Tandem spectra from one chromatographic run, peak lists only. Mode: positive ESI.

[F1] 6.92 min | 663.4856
mz_values: [147.121, 251.048, 307.119, 308.112, 327.080, 328.087, 363.176, 383.143, 384.146, 439.205, 440.208, 441.211, 495.267, 496.271, 497.272, 551.330, 552.334, 553.333, 607.395, 608.399, 609.388]
intensity_values: [2, 1, 2, 1, 5, 1, 1, 22, 7, 50, 12, 2, 100, 25, 3, 54, 21, 3, 22, 8, 2]

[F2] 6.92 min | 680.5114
mz_values: [147.121, 251.044, 252.065, 279.200, 296.018, 308.103, 313.170, 327.085, 328.086, 363.186, 364.170, 370.351, 383.148, 384.151, 431.013, 439.202, 440.210, 453.368, 475.481, 495.265, 496.273, 497.265, 501.299, 551.328, 552.328, 553.333, 607.389, 608.392, 608.702, 609.396, 663.452, 663.621, 664.464, 665.478]
intensity_values: [3, 6, 5, 5, 4, 5, 5, 4, 5, 3, 3, 6, 18, 6, 4, 85, 16, 4, 4, 100, 27, 9, 4, 71, 32, 5, 80, 31, 3, 3, 27, 4, 10, 3]

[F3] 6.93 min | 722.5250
mz_values: [251.044, 308.103, 328.086, 383.144, 385.146, 439.208, 440.201, 495.267, 496.271, 498.278, 549.238, 551.334, 552.330, 553.325, 554.350, 607.388, 607.984, 608.396, 609.168, 609.396, 617.856, 663.451, 664.455, 665.474, 684.255, 685.442, 686.440, 687.451, 689.450]
intensity_values: [2, 2, 3, 9, 2, 27, 8, 48, 19, 2, 1, 27, 11, 2, 2, 24, 1, 17, 2, 6, 2, 13, 4, 2, 2, 100, 11, 2, 2]

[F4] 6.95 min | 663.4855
mz_values: [251.051, 307.111, 327.084, 328.085, 363.176, 383.143, 384.143, 385.138, 439.205, 440.208, 441.213, 495.268, 496.271, 497.274, 551.331, 552.334, 553.340, 607.393, 608.395, 609.396]
intensity_values: [3, 3, 9, 2, 3, 31, 4, 1, 55, 12, 2, 100, 26, 5, 73, 25, 5, 30, 14, 2]

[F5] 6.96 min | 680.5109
mz_values: [147.114, 224.145, 252.055, 266.848, 307.104, 327.101, 363.157, 370.290, 383.147, 384.155, 436.257, 439.203, 440.213, 441.204, 457.204, 495.265, 496.272, 497.265, 551.331, 552.338, 553.346, 607.394, 607.903, 608.400, 609.402, 637.370, 663.453, 664.467, 665.464, 666.472]
intensity_values: [3, 4, 4, 7, 4, 5, 2, 7, 8, 4, 7, 44, 10, 4, 4, 100, 27, 6, 53, 14, 11, 64, 2, 24, 6, 4, 22, 11, 2, 3]

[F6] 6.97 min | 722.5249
mz_values: [147.122, 226.959, 329.080, 333.023, 341.050, 359.060, 360.180, 381.059, 383.142, 387.096, 399.070, 404.134, 411.251, 432.365, 439.206, 440.202, 464.799, 465.129, 495.269, 496.267, 497.283, 551.329, 552.336, 568.426, 607.390, 608.396, 609.397, 663.454, 664.448, 665.453, 667.214, 668.198, 683.237, 684.253, 685.439, 686.448]
intensity_values: [3, 4, 3, 7, 4, 4, 3, 5, 15, 3, 4, 3, 4, 3, 20, 7, 4, 3, 42, 15, 7, 41, 14, 4, 34, 10, 4, 11, 6, 3, 4, 6, 30, 7, 100, 14]

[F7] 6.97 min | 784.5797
mz_values: [122.100, 123.096, 124.089, 383.131, 384.130, 439.210, 495.263, 551.324, 607.392, 608.401]
intensity_values: [100, 16, 37, 6, 9, 14, 13, 6, 20, 4]

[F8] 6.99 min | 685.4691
mz_values: [407.780, 440.218, 441.202, 496.271, 497.274, 543.508, 552.331, 608.380, 609.410, 643.283]
intensity_values: [50, 69, 74, 100, 79, 59, 90, 59, 69, 60]

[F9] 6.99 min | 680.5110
mz_values: [147.113, 166.072, 251.037, 315.180, 383.141, 384.166, 439.205, 440.199, 495.261, 496.269, 497.273, 551.327, 552.341, 553.331, 565.298, 607.388, 608.391, 609.380, 663.464, 664.463, 665.468, 677.445]
intensity_values: [4, 6, 5, 5, 12, 7, 50, 14, 78, 24, 4, 100, 23, 4, 5, 59, 36, 13, 30, 9, 4, 3]

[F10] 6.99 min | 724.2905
mz_values: [383.137, 415.104, 439.201, 440.202, 484.080, 495.261, 496.262, 497.258, 551.328, 552.332, 553.323, 607.393, 608.393, 623.237, 627.162, 663.453, 664.462, 665.479, 667.190, 669.191, 669.395, 683.232, 684.241, 685.229, 685.436, 686.227, 686.439, 687.454]
intensity_values: [3, 2, 7, 2, 1, 8, 3, 2, 9, 2, 1, 8, 3, 1, 1, 4, 2, 1, 3, 1, 1, 11, 4, 6, 100, 3, 33, 1]

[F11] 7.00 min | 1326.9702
mz_values: [495.265, 551.328, 552.333, 607.392, 608.394, 609.395, 663.457, 664.458, 665.460]
intensity_values: [2, 11, 3, 26, 10, 2, 100, 35, 7]

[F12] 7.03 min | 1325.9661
mz_values: [495.268, 551.329, 552.333, 607.393, 608.396, 609.396, 663.459, 664.460, 665.462, 666.467]
intensity_values: [2, 13, 4, 33, 11, 2, 100, 37, 5, 1]

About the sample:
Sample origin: Pseudomonas aeruginosa
MS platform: microTOF LC
Genotype: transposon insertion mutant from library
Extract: ethyl acetate/methanol
Strain: PA14
Study: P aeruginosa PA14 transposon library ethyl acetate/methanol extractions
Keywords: proteomics
